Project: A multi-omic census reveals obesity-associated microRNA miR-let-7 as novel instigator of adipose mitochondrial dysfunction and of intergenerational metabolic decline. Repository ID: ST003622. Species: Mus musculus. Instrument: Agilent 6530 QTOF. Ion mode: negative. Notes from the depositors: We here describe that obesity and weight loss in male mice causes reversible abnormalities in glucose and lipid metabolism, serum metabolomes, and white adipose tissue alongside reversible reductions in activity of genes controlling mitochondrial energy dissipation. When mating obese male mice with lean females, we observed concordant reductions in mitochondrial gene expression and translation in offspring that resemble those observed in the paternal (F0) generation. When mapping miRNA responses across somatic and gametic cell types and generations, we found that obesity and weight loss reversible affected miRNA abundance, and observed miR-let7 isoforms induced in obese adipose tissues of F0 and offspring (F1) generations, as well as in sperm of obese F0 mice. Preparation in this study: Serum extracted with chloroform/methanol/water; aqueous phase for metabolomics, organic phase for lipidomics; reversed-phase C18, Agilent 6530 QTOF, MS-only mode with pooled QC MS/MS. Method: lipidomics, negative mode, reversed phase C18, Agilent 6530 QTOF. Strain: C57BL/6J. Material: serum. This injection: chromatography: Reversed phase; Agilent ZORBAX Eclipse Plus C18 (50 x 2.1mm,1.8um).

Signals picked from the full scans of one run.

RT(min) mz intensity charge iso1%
2.45 338.197 5.8e3 1 34
2.45 351.195 5.4e3 - -
2.46 547.307 2.0e4 1 37
2.46 415.306 1.1e4 1 28
2.46 775.433 3.6e3 1 49
2.46 465.304 1.4e5 1 30
2.46 741.509 4.2e3 1 47
2.47 550.285 4.4e3 1 31
2.62 499.174 4.2e3 - -
2.64 323.219 3.4e3 1 23
2.65 241.217 1.9e4 1 17
2.65 421.157 3.6e3 - -
2.66 309.176 3.7e3 - -
2.70 479.319 6.9e3 1 41
2.70 695.311 6.7e3 1 42
2.79 525.241 1.6e4 1 27
2.79 519.224 6.0e3 1 34
2.79 607.245 5.3e3 1 35
2.79 364.214 4.9e3 1 27
2.79 601.228 4.2e3 1 35
2.79 391.245 3.8e3 1 30
2.79 279.233 1.4e6 1 19
2.79 361.236 1.9e5 1 22
2.79 736.519 1.7e5 1 47
2.79 443.238 5.2e4 1 25
2.79 581.454 2.5e4 1 41
2.79 663.457 2.0e4 1 43
2.79 818.521 1.3e4 1 48
2.79 745.461 8.0e3 1 43
2.79 415.209 6.5e3 1 23
2.79 377.210 5.2e3 1 26
2.79 683.230 3.9e3 1 31
2.79 793.461 3.4e3 1 67
2.80 327.233 2.4e5 1 23
2.80 409.235 4.2e4 1 27
2.80 437.221 8.6e3 1 22
2.80 711.456 7.6e3 1 50
2.81 629.453 1.3e4 1 45
2.81 605.454 1.1e4 1 45
2.81 610.408 1.0e4 1 36
2.82 491.239 9.7e3 1 32
2.82 687.457 6.5e3 1 47
2.82 653.454 4.4e3 1 47
2.83 303.233 3.1e5 1 21
2.83 385.235 5.0e4 1 25
2.83 467.239 1.2e4 1 30
2.83 495.366 3.5e3 - -
2.84 549.242 4.3e3 1 29
2.87 349.236 4.8e3 1 21
2.88 267.233 2.4e4 1 24
2.88 762.533 1.1e4 1 49
2.88 489.277 5.8e3 - -
2.88 479.372 3.5e3 1 46
2.89 493.334 4.3e3 1 42
2.94 469.028 3.7e3 - -
2.97 339.236 1.5e4 - -
2.97 340.232 5.0e3 - -
2.99 605.405 9.3e3 1 43
3.03 329.248 3.1e4 1 24
3.03 583.244 1.1e4 - -
3.03 411.251 5.9e3 - -
3.03 367.246 5.2e3 1 23
3.03 811.675 4.1e3 1 53
3.03 975.681 3.5e3 1 55
3.03 255.233 1.9e6 1 18
3.03 337.236 3.2e5 1 20
3.03 419.238 1.1e5 1 22
3.03 533.454 3.6e4 1 34
3.03 501.241 3.3e4 1 26
3.03 697.460 1.7e4 1 45
3.03 413.222 1.5e4 1 25
3.03 495.225 1.3e4 1 29
3.03 353.210 9.6e3 1 23
3.03 779.464 8.2e3 1 47
3.03 691.444 8.1e3 1 46
3.03 391.207 8.1e3 - -
3.03 577.227 8.0e3 1 30
3.03 855.451 5.3e3 1 50
3.03 893.678 4.7e3 1 52
3.03 609.440 4.6e3 - -
3.03 351.222 3.5e3 - -
3.04 615.457 3.7e4 1 40
3.04 340.213 8.1e3 - -
3.04 773.447 6.2e3 1 44
3.04 435.213 5.3e3 - -
3.04 659.230 5.2e3 1 34
3.04 341.110 3.8e3 - -
3.05 584.249 3.6e3 1 22
3.05 861.469 3.5e3 1 53
3.06 665.247 3.8e3 - -
3.07 750.533 3.4e3 1 57
3.09 305.248 4.2e4 1 23
3.09 387.251 7.9e3 1 23
3.12 417.320 4.3e3 1 26
3.13 589.433 5.2e3 - -
3.14 537.378 7.1e3 1 34
3.16 590.444 3.0e4 1 37
3.16 588.430 1.3e4 - -
3.18 329.248 3.8e4 1 24
3.18 411.251 7.8e3 1 26
3.20 776.548 3.6e3 1 65
3.21 546.419 5.0e3 1 35
3.22 749.491 2.6e4 1 44
3.22 461.229 6.0e3 1 28
3.22 499.223 4.8e3 1 28
3.22 1053.729 4.8e3 1 64
3.22 423.267 4.3e3 - -
3.22 377.236 4.1e3 1 31
3.22 1047.713 3.7e3 1 81
3.22 913.498 3.6e3 1 52
3.23 281.249 3.3e6 1 20
3.23 363.252 5.0e5 1 21
3.23 445.254 1.4e5 1 23
3.23 585.485 8.2e4 1 38
3.23 667.488 6.7e4 1 41
3.23 527.257 3.4e4 1 26
3.23 439.237 1.8e4 1 26
3.23 379.226 1.2e4 1 25
3.23 521.240 1.2e4 1 31
3.23 366.228 1.2e4 1 20
3.23 609.260 1.0e4 1 33
3.23 831.495 1.0e4 1 45
3.23 743.474 1.0e4 1 54
3.23 889.724 7.5e3 1 65
3.23 661.471 7.5e3 1 43
3.23 971.726 7.3e3 1 67
3.23 603.243 7.2e3 1 34
3.23 825.478 6.6e3 1 54
3.23 907.480 4.6e3 1 58
3.23 965.709 3.8e3 1 64
3.23 417.223 1.1e4 1 23
3.23 339.207 5.5e3 - -
3.23 622.381 4.1e3 - -
3.24 393.261 5.8e3 1 32
3.25 387.253 5.4e3 - -
3.25 691.262 3.6e3 - -
3.27 685.246 4.0e3 1 45
3.28 349.235 3.5e3 1 30
3.31 634.470 5.8e3 1 37
3.32 846.553 5.8e3 1 51
3.32 764.550 6.4e4 1 49
3.32 355.265 8.1e3 1 26
3.35 592.446 3.6e3 - -
3.37 607.423 4.1e3 1 40
3.37 331.263 3.2e4 1 24
3.38 560.434 9.3e4 1 34
3.38 269.248 1.9e4 1 21
3.38 572.434 1.2e4 1 42
3.38 413.268 5.6e3 1 31
3.41 445.198 1.0e4 - -
3.42 602.445 5.7e4 1 38
3.46 604.460 1.3e5 1 36
3.46 307.264 2.7e4 1 23
3.46 686.463 6.3e3 1 50
3.46 389.275 4.2e3 1 27
3.51 776.497 7.1e3 1 49
3.53 1370.779 4.2e3 1 68
3.56 574.451 5.7e5 1 37
3.56 656.453 1.8e4 1 38
3.56 295.264 1.0e4 1 24
3.57 586.450 2.0e4 1 41
3.61 616.460 4.7e4 1 39
3.63 618.476 1.4e5 1 37
3.64 700.479 6.2e3 1 47
3.66 604.460 3.0e4 1 40
3.66 630.475 4.7e3 1 42
3.67 357.279 3.9e3 1 29
3.72 600.465 1.6e4 1 37
3.72 611.277 4.5e3 1 31
3.73 283.264 5.7e5 1 19
3.73 365.267 8.3e4 1 21
3.73 447.269 2.7e4 1 25
3.73 529.272 1.0e4 1 28
3.73 589.513 5.3e3 1 45
3.73 671.518 4.4e3 1 41
3.73 441.252 4.3e3 1 30
3.73 523.256 3.5e3 1 32
3.75 451.303 6.2e3 1 28
3.76 369.300 3.0e4 1 24
3.76 612.465 5.8e3 1 44
3.76 333.279 3.4e3 1 29
3.79 397.298 7.1e3 1 26
3.86 588.466 4.6e5 1 37
3.86 391.282 1.4e4 1 28
3.87 309.279 1.2e5 1 21
3.87 670.468 1.4e4 1 41
3.88 473.285 5.0e3 1 27
3.90 630.476 1.6e4 1 40
3.92 521.383 2.5e4 1 34
3.93 603.388 6.6e3 - -
3.94 632.491 4.7e4 1 40
3.97 874.588 3.4e3 1 55
4.00 641.408 1.1e4 1 36
4.02 733.549 7.3e3 1 51
4.05 614.481 1.9e4 1 44
4.06 626.481 4.8e3 1 41
4.09 833.518 6.5e4 1 47
4.09 297.279 5.9e3 1 19
4.09 915.521 5.4e3 1 51
4.10 764.527 3.6e3 1 54
4.14 857.519 2.6e5 1 48
4.14 881.517 2.4e4 1 49
4.14 1021.523 4.4e3 1 61
4.14 939.521 1.6e4 1 52
4.17 602.482 1.8e5 1 38
4.18 684.484 4.1e3 - -
4.20 759.564 3.5e4 1 46
4.20 841.567 4.4e3 1 60
4.22 859.531 4.1e4 1 45
4.23 887.618 1.1e4 1 60
4.23 923.586 4.0e3 1 64
4.23 1001.610 3.5e3 1 59
4.27 907.535 3.5e3 1 61
4.28 883.534 1.3e5 1 51
4.28 965.537 7.9e3 1 58
4.28 745.501 7.6e3 1 42
4.30 747.565 1.4e4 1 45
4.32 465.307 7.0e3 1 35
4.34 628.497 6.7e3 1 41
4.34 777.574 3.5e3 1 42
4.34 143.991 5.2e3 - -
4.37 616.496 1.3e4 1 38
4.38 100.933 1.2e4 - -
4.39 835.533 2.0e4 1 51
4.40 159.976 3.7e3 - -
4.41 871.533 1.6e4 1 49
4.41 700.535 6.5e3 1 45
4.45 311.295 1.5e4 1 25
4.46 768.538 9.7e3 1 47
4.46 846.555 6.1e3 1 55
4.47 732.562 6.5e4 1 47
4.47 814.563 6.7e3 1 59
4.48 463.011 5.4e3 - -
4.48 822.591 4.0e3 1 45
4.48 469.029 4.2e3 - -
4.53 788.543 1.3e4 1 51
4.53 1426.842 4.2e3 1 77
4.53 446.374 1.7e4 1 35
4.54 387.025 9.5e3 1 15
4.55 445.367 1.0e4 - -
4.55 239.096 3.4e3 - -
4.57 305.023 2.0e4 - -
4.57 337.310 1.5e4 1 27
4.57 519.368 7.4e3 1 35
4.58 171.027 1.4e4 1 8
4.58 925.586 5.3e3 1 54
4.58 812.544 4.1e3 1 46
4.58 761.581 1.2e5 1 45
4.58 843.583 1.4e4 1 45
4.58 747.521 7.6e3 1 44
4.58 687.542 4.1e3 1 39
4.59 1452.857 5.8e3 1 85
4.60 341.110 3.4e3 - -
4.61 709.502 8.6e3 1 45
4.61 943.550 6.0e3 1 67
4.61 400.146 3.8e3 - -
4.62 861.550 1.8e5 1 50
4.62 537.379 1.4e4 1 32
4.62 791.514 3.8e3 1 46
4.63 627.499 1.3e5 1 42
4.66 909.549 5.0e4 1 54
4.66 967.552 3.4e4 - -
4.66 1043.538 3.5e3 1 57
4.67 885.551 2.2e6 1 53
4.67 885.781 1.9e5 1 50
4.68 1049.555 7.0e3 1 62
4.68 968.556 1.9e4 - -
4.68 1065.522 3.4e3 1 56
4.68 830.559 3.4e3 1 56
4.69 629.512 4.0e4 1 50
4.71 828.545 7.6e3 1 47
4.72 750.529 5.8e3 1 45
4.72 804.582 4.5e3 1 50
4.72 717.567 3.6e3 - -
4.72 814.559 3.9e4 1 50
4.72 653.514 4.8e3 1 51
4.73 711.518 3.5e3 - -
4.73 897.566 3.5e3 1 45
4.74 915.599 5.6e3 1 66
4.75 714.551 5.3e4 1 44
4.75 559.470 5.2e3 1 42
4.75 425.362 3.8e3 1 28
4.76 896.562 6.2e3 - -
4.77 659.511 3.6e3 - -
4.77 479.373 4.7e4 1 32
4.77 920.563 4.0e3 - -
4.78 899.565 9.3e3 1 60
4.78 561.377 9.0e3 1 33
4.79 465.308 4.9e3 1 41
4.79 397.226 3.6e3 - -
4.80 911.564 2.5e4 1 57
4.80 838.559 2.2e4 1 53
4.80 293.177 1.7e4 1 19
4.80 89.024 7.8e3 - -
4.80 488.378 6.7e3 - -
4.80 179.056 5.7e3 - -
4.81 381.009 1.2e4 1 14
4.81 265.148 1.2e4 1 17
4.81 400.146 1.0e4 - -
4.81 277.184 9.2e3 - -
4.81 156.997 6.6e3 - -
4.81 116.972 6.0e3 - -
4.81 375.178 4.9e3 - -
4.81 401.137 4.8e3 1 24
4.81 291.008 4.2e3 - -
4.82 171.027 4.8e4 1 8
4.82 305.023 3.2e4 1 11
4.82 489.375 2.4e4 1 33
4.82 445.199 2.4e4 1 26
4.82 299.006 2.3e4 - -
4.82 773.533 2.0e4 1 45
4.82 387.025 1.7e4 1 14
4.82 127.001 1.7e4 - -
4.82 291.199 1.0e4 1 19
4.82 341.111 1.0e4 - -
4.82 463.011 1.0e4 - -
4.82 353.202 6.1e3 1 22
4.82 340.125 5.7e3 - -
4.82 376.101 5.5e3 - -
4.82 319.230 5.1e3 1 24
4.82 787.596 4.0e3 - -
4.82 101.004 4.0e3 - -
4.82 159.976 4.0e3 - -
4.82 253.032 3.8e3 - -
4.82 545.014 3.6e3 - -
4.82 194.989 2.6e4 - -
4.82 143.991 1.4e4 - -
4.82 305.215 9.6e3 1 22
4.82 309.174 8.1e3 1 22
4.82 422.130 6.2e3 - -
4.82 802.559 6.0e3 1 60
4.82 61.989 5.8e3 - -
4.82 469.029 5.3e3 - -
4.82 337.229 4.1e3 - -
4.82 283.033 4.0e3 - -
4.82 449.151 3.5e3 - -
4.83 888.568 1.0e5 1 28
4.83 557.456 3.9e3 1 56
4.84 158.975 2.5e4 - -
4.84 181.071 4.9e3 - -
4.85 100.933 1.2e4 - -
4.85 969.563 7.3e3 - -
4.86 507.366 4.9e3 1 38
4.90 760.493 5.3e3 - -
4.91 872.563 8.1e3 1 48
4.92 790.559 4.8e4 1 49
4.92 736.497 7.7e3 1 46
4.94 840.575 5.6e4 1 52
4.95 698.556 4.5e4 1 44
4.95 758.578 4.5e4 1 48
4.95 863.564 1.2e4 - -
4.95 922.577 7.1e3 1 62
4.95 812.550 7.0e3 1 52
4.95 734.533 4.3e3 1 51
4.96 788.588 6.0e3 1 52
4.97 912.573 1.3e4 - -
4.97 911.565 7.4e3 - -
4.98 946.576 7.5e3 1 57
4.99 864.574 5.6e4 1 52
5.00 970.575 4.0e3 1 50
5.01 223.020 3.7e4 - -
5.02 828.575 4.2e3 1 54
5.02 239.096 3.8e3 - -
5.07 1454.872 6.4e3 1 79
5.07 981.583 3.7e3 1 39
5.11 898.578 3.5e4 1 54
5.11 913.580 1.4e4 1 51
5.11 974.564 4.1e3 1 52
5.11 760.492 3.5e3 1 50
5.12 876.597 9.1e3 1 54
5.12 738.506 5.2e3 1 47
5.13 900.586 6.8e3 1 44
5.13 792.541 4.9e3 1 47
5.14 816.577 9.6e5 1 50
5.14 816.796 7.3e4 - -
5.14 742.538 1.5e4 1 43
5.14 1574.135 1.4e4 1 105
5.14 846.585 1.0e4 1 56
5.14 802.559 6.9e3 1 51
5.14 810.510 3.7e3 1 54
5.15 870.552 1.2e4 1 50
5.15 786.508 8.1e3 1 47
5.15 775.549 4.2e3 1 69
5.17 234.975 4.7e3 - -
5.18 1622.137 8.1e3 - -
5.18 1598.136 7.3e3 1 103
5.18 918.548 3.5e3 1 60
5.19 864.576 3.8e5 1 52
5.19 791.549 4.0e3 - -
5.20 870.576 9.3e3 - -
5.20 894.566 7.8e3 1 54
5.21 840.576 5.6e5 1 53
5.21 766.538 1.0e4 1 46
5.21 1623.139 7.9e3 1 56
5.21 804.573 6.1e3 1 54
5.21 1646.135 4.8e3 1 113
5.21 826.560 4.3e3 1 58
5.21 789.611 5.0e3 - -
5.22 946.579 1.0e4 1 63
5.23 922.578 2.0e4 1 57
